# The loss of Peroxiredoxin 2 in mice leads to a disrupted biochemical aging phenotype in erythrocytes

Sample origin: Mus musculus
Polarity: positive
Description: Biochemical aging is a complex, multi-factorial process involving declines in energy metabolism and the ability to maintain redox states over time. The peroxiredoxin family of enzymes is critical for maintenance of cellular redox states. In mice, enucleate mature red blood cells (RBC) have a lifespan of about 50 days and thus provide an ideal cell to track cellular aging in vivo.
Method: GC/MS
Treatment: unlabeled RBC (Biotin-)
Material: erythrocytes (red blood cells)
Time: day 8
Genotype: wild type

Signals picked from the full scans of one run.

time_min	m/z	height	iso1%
14.38	190.6	9.3e4	-
14.39	279.9	6.7e4	-
14.39	210.0	6.5e4	-
14.39	251.1	7.2e4	-
14.39	179.0	6.3e4	-
14.40	131.9	7.6e4	-
14.40	342.1	1.6e5	-
14.40	204.2	7.9e4	-
14.41	145.2	7.3e4	-
14.41	415.1	1.2e5	-
14.41	162.8	7.8e4	-
14.42	340.6	2.0e5	-
14.42	429.1	2.0e5	-
14.42	204.8	1.2e5	-
14.42	299.1	1.1e5	-
14.43	205.2	1.4e5	-
14.43	119.0	9.5e4	-
14.43	251.1	7.7e4	-
14.43	149.1	7.6e4	-
14.43	430.2	7.5e4	-
14.44	210.2	6.8e4	-
14.44	266.3	6.5e4	-
14.45	327.0	1.2e5	-
14.45	324.6	1.0e5	-
14.45	96.7	7.5e4	-
14.45	206.2	2.2e5	-
14.45	220.6	7.5e4	-
14.45	325.1	1.7e5	-
14.45	400.9	1.1e5	-
14.46	280.4	1.4e5	-
14.46	249.1	9.9e4	-
14.47	205.8	1.8e5	-
14.47	253.0	7.6e4	-
14.47	194.1	7.6e4	-
14.47	145.6	6.5e4	-
14.48	95.3	8.1e4	-
14.48	160.9	6.2e4	-
14.48	117.0	1.1e5	-
14.48	132.3	8.0e4	-
14.48	356.2	7.4e4	-
